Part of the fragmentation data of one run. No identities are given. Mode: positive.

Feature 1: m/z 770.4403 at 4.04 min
- STRONG (>50%): 229.1521 230.1112 394.1731 411.1977 412.1830 524.2835 542.2928 770.4377
- MEDIUM (10-50%): 240.0956 242.1477 257.1219 311.1351 328.1616 343.1987 393.1909 395.1761 414.2342 429.2086 507.2568 525.2819 543.2969 752.4304

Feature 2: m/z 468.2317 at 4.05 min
- STRONG (>50%): 120.0735
- MEDIUM (10-50%): 86.0871 129.0953 136.0690 141.0970 159.0867 169.0921 188.0679 207.1095 233.1612 267.1480
- WEAK (<10%): 121.0762 148.0558 162.0861 170.0554 171.1078 199.1769 201.1187 208.1131 226.1158 227.1741 235.1408

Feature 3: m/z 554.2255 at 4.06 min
- STRONG (>50%): 159.0869 303.0967
- MEDIUM (10-50%): 86.0871 120.0737 136.0690 144.0748 160.0899 205.0938 207.1096 229.1518 304.1000 320.1220
- WEAK (<10%): 129.0938 130.0568 132.0740 170.0558 185.0896 185.1611 188.0660 201.1190 208.1127 344.1788

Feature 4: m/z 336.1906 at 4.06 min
- STRONG (>50%): 86.0872 120.0733 136.0556 143.1125
- MEDIUM (10-50%): 121.0780 129.0970 148.0556 166.0806 204.1216
- WEAK (<10%): 84.0362 87.0900 110.0622 144.1153

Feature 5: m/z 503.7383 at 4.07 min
- STRONG (>50%): 86.0871 120.0740
- MEDIUM (10-50%): 159.0851 166.0810 169.1267 173.1241 177.0963 185.1610 187.0832 187.1053 187.1399 188.0691 197.1248 201.1201 205.0935 214.1517 229.1158 229.1519 233.1615 258.1214 263.1373 277.1154

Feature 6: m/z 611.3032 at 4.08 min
- STRONG (>50%): 223.1050
- MEDIUM (10-50%): 86.0872 120.0720 136.0693 213.0839 215.1353 233.1486 251.1004 270.1068 287.1337 380.1463 398.1666 399.1694 497.2345
- WEAK (<10%): 120.0611 185.0883 224.1077 252.1034 301.1158 370.1739 381.1492 469.2376

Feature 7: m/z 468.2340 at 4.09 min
- STRONG (>50%): 120.0733 129.0960 136.0694 207.1089
- MEDIUM (10-50%): 86.0863 110.0635 116.0630 121.0785 130.0544 132.0740 144.0768 159.0854 162.0854 170.0560 173.0874 197.1266 201.1194 208.1102 226.1130 244.1249 251.1444 270.1464

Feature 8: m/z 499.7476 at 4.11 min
- STRONG (>50%): 86.0869 136.0693 201.1201
- MEDIUM (10-50%): 120.0738 129.0957 141.0956 147.1060 156.0974 159.0709 202.1220 203.0978 213.0654 217.0786 229.1507 272.1592 278.1515 342.1104 380.1426 413.1476
- WEAK (<10%): 130.0791 183.1087 251.0991

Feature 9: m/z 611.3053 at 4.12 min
- STRONG (>50%): 207.1090
- MEDIUM (10-50%): 86.0867 120.0740 136.0692 141.0982 143.1111 148.0541 159.0723 184.0691 199.1765 201.1187 208.1120 215.1361 223.1030 227.1733 229.1514 235.1053 295.1302 314.2039 382.1627 524.7711 525.2711

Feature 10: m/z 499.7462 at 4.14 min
- STRONG (>50%): 136.0690 201.1194
- MEDIUM (10-50%): 86.0868 102.0465 110.0633 120.0741 129.0952 147.1070 157.1272 159.0733 159.0852 173.1229 189.0839 202.1217 203.0994 217.0780 251.1003 342.1077 380.1476 413.1489
- WEAK (<10%): 137.0703 185.0697

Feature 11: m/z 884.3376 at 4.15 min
- STRONG (>50%): 244.1270 245.0737 402.1163
- MEDIUM (10-50%): 86.0866 102.0464 158.0377 217.0805 245.1319 273.0708 331.1619 374.1159 403.1175 430.1922 531.1592 557.2583 600.1820 656.3260 683.2115 701.2213 766.2524 772.2625 773.2667

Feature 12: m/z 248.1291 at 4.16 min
- STRONG (>50%): 159.0785
- MEDIUM (10-50%): 88.9961 109.0943 160.0822
- WEAK (<10%): 97.0914 104.9944 110.0637 122.0210 127.1041 161.0749

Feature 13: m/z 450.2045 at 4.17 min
- STRONG (>50%): 86.0871 120.0732
- MEDIUM (10-50%): 84.0359 101.0627 104.0439 121.0758 129.0948 130.0435 136.0688 143.1114 147.0691 157.1305 159.0870 184.0688 185.1605 215.1358 221.1234 229.1526 233.1619 256.1433 263.1371 343.1403

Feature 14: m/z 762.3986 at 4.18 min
- STRONG (>50%): 129.0955 500.2716
- MEDIUM (10-50%): 240.1314 263.1365 369.1773 387.1864 472.2761 482.2605 483.2639 501.2746 762.4023
- WEAK (<10%): 120.0738 197.1614 215.1349 241.0792 258.1446 265.1176 293.1139 371.2292 376.2210 388.1898 392.1812

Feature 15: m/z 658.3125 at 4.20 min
- STRONG (>50%): 86.0873 120.0731 219.1467 247.1403
- MEDIUM (10-50%): 129.0967 136.0684 159.1063 169.0936 175.1033 187.1048 201.1211 215.1352 220.1488 227.1717 229.1139 242.1451 263.0986 295.1428 298.1408 410.1711 509.2386 594.3328

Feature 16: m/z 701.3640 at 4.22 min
- STRONG (>50%): 230.0744 359.1202
- MEDIUM (10-50%): 86.0866 120.0599 129.0957 136.0694 157.0920 169.0937 185.0516 186.1199 201.1205 202.0790 214.1154 219.1311 226.1141 228.1310 229.1518 243.1398 270.1447 343.1959 469.3151 488.1617

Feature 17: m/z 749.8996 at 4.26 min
- STRONG (>50%): 244.1272 301.1482
- MEDIUM (10-50%): 86.0870 136.0696 147.0697 155.0761 159.0860 173.1235 201.1217 245.1295 414.2348
- WEAK (<10%): 120.0736 127.0790 129.0948 185.1234 227.1004 244.0999 263.1374 283.1376 284.1220 302.1535 699.3771

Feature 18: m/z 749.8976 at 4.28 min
- STRONG (>50%): 244.1269 301.1494
- MEDIUM (10-50%): 86.0877 120.0741 127.0808 129.0960 130.0443 136.0704 147.0698 155.0763 159.0863 173.1238 201.1197 227.1001 227.1725 229.1120 229.1521 245.1285 302.1533 414.2312
- WEAK (<10%): 183.1414 355.1942

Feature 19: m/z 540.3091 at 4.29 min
- STRONG (>50%): 120.0738 129.0962 187.1033 233.1616
- MEDIUM (10-50%): 84.0714 86.0875 121.0769 136.0694 143.1117 156.0719 173.1253 183.1457 201.1192 215.1348 226.1150 227.1013 229.1148 229.1522 234.1664 244.1261 261.1563 520.2806

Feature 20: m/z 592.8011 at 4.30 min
- STRONG (>50%): 229.1516
- MEDIUM (10-50%): 86.0869 120.0730 127.0802 129.0955 130.0591 136.0701 155.0768 156.0722 159.0864 173.1231 187.1385 201.1192 215.1356 229.1169 230.1552 284.1227 286.1704
- WEAK (<10%): 184.0704 197.1239 199.1759 316.1507

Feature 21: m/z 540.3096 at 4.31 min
- STRONG (>50%): 86.0870 120.0736 187.1037 229.1519 233.1626
- MEDIUM (10-50%): 84.0715 129.0956 136.0692 156.0717 173.1248 183.1477 185.1613 199.1740 201.1204 213.1576 215.1367 226.1145 244.1283 261.1585 263.1357 357.2112 520.2719

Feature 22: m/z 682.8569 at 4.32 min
- STRONG (>50%): 86.0874 136.0699
- MEDIUM (10-50%): 120.0736 132.0963 159.0874 173.1237 187.0823 199.1771 201.1195 215.1364 223.1081 227.1713 229.1163 246.1211 251.1003 274.1177 295.1632 296.1942 342.1992 351.1335 352.1377 368.1582

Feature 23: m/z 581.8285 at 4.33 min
- STRONG (>50%): 120.0736 229.1514 233.1619
- MEDIUM (10-50%): 86.0876 121.0763 129.0951 169.1295 197.1268 226.1149 230.1550 244.1266 261.1562 284.1601 316.1818 512.3059
- WEAK (<10%): 136.0715 159.0890 185.0875 215.1357 242.1131 391.1980 412.2520

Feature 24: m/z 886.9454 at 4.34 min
- STRONG (>50%): 412.1978 616.3073
- MEDIUM (10-50%): 229.1517 256.1428 274.1178 284.1395 287.1323 371.1667 398.1666 413.1988 511.2690 512.2695 617.3076 685.3116 784.3788
- WEAK (<10%): 86.0861 228.1332 285.1399 315.1438 333.1746 766.3754 830.4011

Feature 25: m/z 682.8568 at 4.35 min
- STRONG (>50%): 136.0694
- MEDIUM (10-50%): 86.0872 120.0733 132.0957 159.0869 201.1193 229.1154 246.1226 251.1006 274.1175 295.1635 342.2023 535.7777
- WEAK (<10%): 119.0424 137.0732 157.1267 187.1016 223.1027 227.1709 229.1532 344.1166 622.0294

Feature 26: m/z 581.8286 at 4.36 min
- STRONG (>50%): 120.0739 229.1526
- MEDIUM (10-50%): 86.0870 129.0956 136.0694 169.1286 171.1079 197.1258 233.1611 234.1646 244.1268 251.0823 261.1590 279.0783 284.1612 316.1854 512.3070
- WEAK (<10%): 121.0767 201.1213 214.1527 230.1538 243.1322

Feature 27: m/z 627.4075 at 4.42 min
- STRONG (>50%): 173.0877 229.1517 286.1748
- MEDIUM (10-50%): 86.0869 145.0919 287.1783 624.0335
- WEAK (<10%): 120.0740 174.0917 199.1786 230.1553 241.1522 244.1273 258.1773 342.2387 371.2670 399.2594 625.0304

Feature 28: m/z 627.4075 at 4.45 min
- STRONG (>50%): 86.0873 173.0878 229.1516 624.0302
- MEDIUM (10-50%): 120.0731 159.0863 184.0695 227.0985 230.1537 233.1612 244.1255 286.1758 625.0371
- WEAK (<10%): 129.0963 136.0698 147.0710 187.1058 211.1419 227.1751 399.2582 542.0260 625.3512

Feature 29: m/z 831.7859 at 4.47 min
- STRONG (>50%): 147.0712 212.1000 471.2573
- MEDIUM (10-50%): 86.0871 130.0431 187.1426 214.1152 215.1374 230.0748 260.1577 297.1535 325.1836 326.1866 380.1805 454.2307 472.2593 488.1613 584.3415 683.3546 683.8542 692.3600 740.4094

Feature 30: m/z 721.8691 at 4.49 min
- STRONG (>50%): 244.1268
- MEDIUM (10-50%): 86.0864 120.0743 147.0715 215.1359 245.1275
- WEAK (<10%): 116.0631 129.0956 136.0700 157.1283 159.0856 201.1181 211.1423 216.0940 217.1294 227.1019 229.1521 231.0963 328.1671 373.1407 403.2182 431.2056

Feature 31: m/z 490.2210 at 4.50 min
- STRONG (>50%): 184.0688
- MEDIUM (10-50%): 86.0871 104.0979 120.0735 433.1597 490.2151
- WEAK (<10%): 84.0342 124.9951 129.0947 136.0682 146.9727 159.0852 159.1099 169.0945 179.0435 185.1584 217.1347 233.1580 279.1685 289.1404 472.2115 473.2057

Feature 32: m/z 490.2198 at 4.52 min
- STRONG (>50%): 184.0691
- MEDIUM (10-50%): 86.0863 104.0980 120.0755 490.2184
- WEAK (<10%): 104.0480 110.0651 124.9943 129.0955 136.0695 156.0725 159.0875 159.1103 162.0161 169.0917 179.0434 185.0724 185.1556 187.1045 308.0909 433.1604 472.2099

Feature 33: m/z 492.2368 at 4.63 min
- STRONG (>50%): 184.0687
- MEDIUM (10-50%): 104.0994 492.2366
- WEAK (<10%): 86.0871 110.0640 120.0745 124.9903 159.0862 173.1243 185.0717 199.1086 258.1077 291.1602

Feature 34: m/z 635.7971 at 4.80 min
- STRONG (>50%): 184.0693 247.1084
- MEDIUM (10-50%): 104.0993 120.0735 217.1329 248.1124 258.1079 263.0976 360.1577
- WEAK (<10%): 86.0872 150.0543 172.1136 229.1143 235.1047 245.1296 249.1078 276.1318 277.1166 392.1477 405.1786 540.3099 581.2457

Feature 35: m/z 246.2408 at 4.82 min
- STRONG (>50%): 246.2400
- MEDIUM (10-50%): 88.0659 228.2292
- WEAK (<10%): 84.0700 102.0843 106.0784 124.0816 202.2152 229.2315

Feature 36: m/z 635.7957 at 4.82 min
- STRONG (>50%): 184.0696 247.1077
- MEDIUM (10-50%): 104.1001 120.0745 540.3083
- WEAK (<10%): 86.0869 172.1088 185.0721 217.1348 225.1164 229.1116 235.1079 240.0936 248.1112 258.1066 263.0971 276.1311 277.1156 360.1566 405.1792 520.2036 541.3158

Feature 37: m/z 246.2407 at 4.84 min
- STRONG (>50%): 246.2407
- MEDIUM (10-50%): 88.0660 228.2296
- WEAK (<10%): 102.0833 106.0780 184.2014 229.2317

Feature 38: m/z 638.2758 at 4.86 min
- STRONG (>50%): 184.0691
- MEDIUM (10-50%): 104.0990 317.2118 540.3076
- WEAK (<10%): 86.0865 541.3139 542.3200 638.2778

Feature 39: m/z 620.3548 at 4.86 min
- STRONG (>50%): 540.0066
- MEDIUM (10-50%): 184.0696 331.9532 393.9700 413.9756 415.9731 455.9883 475.9940 477.9902 541.0083 558.0170
- WEAK (<10%): 125.9848 289.9432 329.9572 333.9489 351.9592 352.9460 353.9569 395.9647 457.9818 478.9911 559.0236

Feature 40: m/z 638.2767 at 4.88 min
- STRONG (>50%): 184.0695
- MEDIUM (10-50%): 104.0991 540.3096 541.3069
- WEAK (<10%): 86.0874 185.0745 229.1508 317.2113 413.1900 522.2916 542.3246 581.2513 638.2727

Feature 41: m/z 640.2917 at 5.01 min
- STRONG (>50%): 184.0694
- MEDIUM (10-50%): 104.0993 542.3255
- WEAK (<10%): 86.0870 179.0454 185.0721 524.3100 543.3237 544.3381 640.2918

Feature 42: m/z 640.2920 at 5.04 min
- STRONG (>50%): 184.0692
- MEDIUM (10-50%): 104.0995 542.3239 543.3298
- WEAK (<10%): 185.0734 525.3177 544.3293 640.2911

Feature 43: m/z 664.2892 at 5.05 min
- STRONG (>50%): 184.0690
- MEDIUM (10-50%): 104.0985 523.2426 566.3237 568.3431
- WEAK (<10%): 185.0715 258.1075 399.2435 524.2488 567.3255 569.3417 582.3192 662.2691

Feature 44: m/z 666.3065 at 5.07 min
- STRONG (>50%): 184.0694
- MEDIUM (10-50%): 104.0997 566.3236 568.3388 569.3450
- WEAK (<10%): 86.0867 124.9907 143.0774 185.0727 258.1074 548.3137 550.3270 551.3256 567.3330 570.3541 666.3064

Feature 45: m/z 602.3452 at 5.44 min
- STRONG (>50%): 184.0690
- MEDIUM (10-50%): 104.0987 602.3423
- WEAK (<10%): 86.0862 98.9772 119.0803 121.0947 124.9935 129.0625 137.0903 157.1019 185.0711 399.2079 423.2107 541.2556 544.2717 584.3305

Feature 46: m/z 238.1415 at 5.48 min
- STRONG (>50%): 178.1182
- MEDIUM (10-50%): 136.1053 148.0704 238.1414
- WEAK (<10%): 94.0563 108.0734 109.0567 149.0756 150.1223 179.1227

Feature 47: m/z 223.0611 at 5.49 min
- STRONG (>50%): 190.9963 207.0290 209.0083
- MEDIUM (10-50%): 169.0308 191.9950 208.0275 210.0082
- WEAK (<10%): 171.0118 192.9939 195.1047 196.9722

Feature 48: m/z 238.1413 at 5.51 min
- STRONG (>50%): 178.1184
- MEDIUM (10-50%): 136.1064 148.0695 238.1410
- WEAK (<10%): 109.0573 119.0774 137.0893 149.0768 150.1224 179.1210

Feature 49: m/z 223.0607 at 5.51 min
- STRONG (>50%): 190.9971 207.0278 209.0073
- MEDIUM (10-50%): 191.9954 196.9754 210.0086 211.0084
- WEAK (<10%): 208.0293

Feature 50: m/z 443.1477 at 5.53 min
- STRONG (>50%): 125.9293 443.1458
- MEDIUM (10-50%): 126.9367 227.0646 231.0963 345.1769 361.1761 363.1876
- WEAK (<10%): 135.1153 145.0948 213.0817 232.0978 241.0762 346.1808 364.1960 379.1809 380.1883

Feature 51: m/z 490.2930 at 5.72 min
- STRONG (>50%): 184.0693
- MEDIUM (10-50%): 104.0992 490.2963
- WEAK (<10%): 109.0932 124.9933 166.0556 185.0718 402.2431 419.2535

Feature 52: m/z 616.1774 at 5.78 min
- STRONG (>50%): 616.1773
- MEDIUM (10-50%): 557.1624 558.1658
- WEAK (<10%): 413.9720 455.9911 477.9942 540.0076 558.0114 614.1860

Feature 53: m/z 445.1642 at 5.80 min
- STRONG (>50%): 125.9293 445.1633
- MEDIUM (10-50%): 227.0651 231.0961 347.1936 363.1900 365.2062
- WEAK (<10%): 126.9371 142.9340 172.0436 211.0695 215.1010 228.0690 232.1022 241.0802 275.0293 293.0396 321.0371 364.2004 366.2118 367.2222 381.2013

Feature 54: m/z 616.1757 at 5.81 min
- STRONG (>50%): 616.1773
- MEDIUM (10-50%): 557.1635 558.1669
- WEAK (<10%): 413.9787 467.1444 477.9922 540.0042 555.1722 557.2890 559.1619 614.1868

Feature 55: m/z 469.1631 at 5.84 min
- STRONG (>50%): 184.0687
- MEDIUM (10-50%): 253.0799 469.1627
- WEAK (<10%): 86.0882 124.9935 125.9291 185.0710 257.1117 371.2077 389.2038 467.1432

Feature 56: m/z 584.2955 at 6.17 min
- STRONG (>50%): 457.2327 516.3081
- MEDIUM (10-50%): 104.0988 184.0678 311.2572 458.2374 517.3126
- WEAK (<10%): 146.9773 435.1838 483.1857 484.1942 501.1977

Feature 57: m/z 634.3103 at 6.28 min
- STRONG (>50%): 146.9761 507.2492 566.3195
- MEDIUM (10-50%): 104.0989 361.2732 383.2530 508.2506 567.3239
- WEAK (<10%): 86.0861 240.1012 384.2574 457.2276 505.2342 509.2490

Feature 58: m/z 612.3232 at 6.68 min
- STRONG (>50%): 485.2635
- MEDIUM (10-50%): 104.0989 146.9782 339.2875 486.2650 544.3371 545.3422
- WEAK (<10%): 86.0873 184.0686 463.2183 487.2712 511.2212 529.2289 609.3392

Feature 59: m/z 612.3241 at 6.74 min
- STRONG (>50%): 485.2642
- MEDIUM (10-50%): 104.0988 146.9761 339.2897 486.2717 544.3397 545.3363 609.3380
- WEAK (<10%): 463.2211 511.2177 529.2312 546.3345 551.2687

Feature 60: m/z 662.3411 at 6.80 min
- STRONG (>50%): 535.2814
- MEDIUM (10-50%): 104.0985 485.2615 536.2830 594.3530 595.3585
- WEAK (<10%): 146.9772 389.2093 389.2992 513.2353 537.2889

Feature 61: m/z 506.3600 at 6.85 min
- STRONG (>50%): 104.0988 184.0692
- MEDIUM (10-50%): 124.9927 506.3597
- WEAK (<10%): 86.0875 181.0216 185.0727 240.0965 445.2693 492.3438

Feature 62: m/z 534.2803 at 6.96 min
- STRONG (>50%): 184.0694
- MEDIUM (10-50%): 104.0989 207.9952 327.2890 429.2385 447.2468 534.2786
- WEAK (<10%): 86.0872 120.9599 124.9947 185.0722 194.9988 328.2897 353.3061 361.2769 448.2500 473.2643 518.3603

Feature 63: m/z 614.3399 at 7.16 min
- STRONG (>50%): 487.2800
- MEDIUM (10-50%): 104.0991 488.2847 546.3520 547.3611
- WEAK (<10%): 105.1016 146.9765 341.3031 465.2350 548.3595

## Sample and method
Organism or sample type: Kyphosus vaigiensis
MS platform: maXis
Preparation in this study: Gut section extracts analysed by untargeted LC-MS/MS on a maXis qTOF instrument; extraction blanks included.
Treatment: Gracilaria diet
Setting: farmed
Material: pyloric caeca
Data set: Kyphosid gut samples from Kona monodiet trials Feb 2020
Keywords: fish, seaweed, digestion, metabolomics
Repository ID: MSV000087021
